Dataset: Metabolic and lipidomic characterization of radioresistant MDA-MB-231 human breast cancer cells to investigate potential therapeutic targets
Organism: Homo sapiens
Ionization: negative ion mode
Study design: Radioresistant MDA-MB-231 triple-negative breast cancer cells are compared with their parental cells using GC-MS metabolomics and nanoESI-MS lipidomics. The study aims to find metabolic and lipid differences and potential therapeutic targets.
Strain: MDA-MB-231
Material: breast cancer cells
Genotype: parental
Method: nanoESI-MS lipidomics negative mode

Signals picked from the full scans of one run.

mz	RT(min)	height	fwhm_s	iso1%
585.7	0.32	4.8e3	1	-
863.8	0.32	4.4e3	1	-
784.6	0.32	4.3e3	9	-
751.5	0.32	2.6e3	3	-
839.7	0.32	2.3e3	3	-
587.3	0.32	4.5e3	1	-
567.8	0.32	4.3e3	1	-
615.3	0.32	3.8e3	7	-
639.8	0.32	3.3e3	3	-
835.2	0.32	2.7e3	1	-
1038.4	0.32	2.6e3	5	-
508.5	0.32	2.6e3	3	-
599.0	0.32	2.2e3	8	-
534.4	0.32	4.1e3	5	-
566.7	0.32	3.7e3	2	-
540.3	0.32	2.9e3	1	-
598.4	0.32	2.7e3	2	-
837.5	0.32	2.5e3	4	-
626.4	0.32	2.3e3	1	-
1062.3	0.32	2.3e3	7	-
720.5	0.32	2.3e3	2	-
557.2	0.32	3.9e3	8	-
1066.6	0.32	3.4e3	18	91
581.8	0.32	3.1e3	3	-
758.1	0.32	4.5e3	5	-
589.8	0.32	3.9e3	3	-
750.6	0.32	3.0e3	6	-
776.7	0.32	2.7e3	3	-
622.0	0.32	2.5e3	5	-
646.1	0.32	2.4e3	1	-
616.4	0.33	5.7e3	2	54
582.9	0.33	5.1e3	7	-
861.6	0.33	4.0e3	7	-
613.7	0.33	3.9e3	4	-
719.6	0.33	3.8e3	2	-
889.6	0.33	3.3e3	6	-
634.1	0.33	2.7e3	6	-
1012.6	0.33	2.6e3	6	97
631.8	0.33	2.3e3	3	-
600.6	0.33	2.3e3	2	-
888.2	0.33	2.7e3	1	-
1068.0	0.33	2.3e3	1	-
609.7	0.33	4.3e3	2	-
748.5	0.33	4.2e3	5	54
550.1	0.33	4.0e3	6	-
567.3	0.33	3.8e3	1	-
810.5	0.33	3.6e3	5	-
777.5	0.33	3.4e3	5	-
766.5	0.33	2.8e3	7	-
830.4	0.33	2.3e3	7	-
758.4	0.33	4.2e3	2	-
612.6	0.33	3.5e3	4	-
592.7	0.33	3.1e3	2	-
588.5	0.33	2.9e3	1	-
632.9	0.33	2.8e3	10	-
605.9	0.33	2.5e3	4	-
1036.5	0.33	2.3e3	3	-
592.3	0.33	4.8e3	2	-
806.4	0.33	3.5e3	5	-
819.4	0.33	3.0e3	8	77
1014.5	0.33	2.8e3	12	70
551.8	0.33	2.5e3	2	-
821.6	0.33	2.4e3	3	-
833.1	0.33	2.4e3	6	-
859.6	0.33	2.3e3	10	-
812.6	0.34	2.8e3	6	-
831.4	0.34	2.6e3	2	-
619.0	0.34	2.4e3	4	-
1038.6	0.34	2.3e3	6	95
644.0	0.34	2.3e3	1	-
857.6	0.34	2.3e3	10	69
761.3	0.34	5.5e3	11	-
509.1	0.34	4.7e3	5	-
590.2	0.34	4.4e3	9	-
511.3	0.34	3.5e3	1	-
618.0	0.34	3.4e3	7	-
607.3	0.34	3.4e3	2	-
630.8	0.34	3.1e3	10	-
831.3	0.34	2.8e3	5	-
858.6	0.34	2.5e3	2	-
788.9	0.34	5.6e3	3	-
790.5	0.34	5.4e3	5	-
558.5	0.34	4.5e3	3	-
589.0	0.34	3.4e3	12	-
757.7	0.34	3.2e3	7	-
777.5	0.34	2.9e3	6	-
773.3	0.34	2.3e3	6	-
509.1	0.34	4.9e3	5	-
538.2	0.34	4.7e3	4	-
833.9	0.34	3.6e3	16	-
1040.7	0.34	3.1e3	13	-
722.5	0.34	2.8e3	8	-
1088.5	0.34	2.8e3	6	-
816.4	0.34	2.7e3	10	62
511.0	0.35	4.9e3	9	-
556.5	0.35	3.3e3	7	-
805.6	0.35	3.2e3	1	-
836.2	0.35	2.9e3	3	-
862.5	0.35	2.9e3	1	-
816.1	0.35	2.3e3	1	72
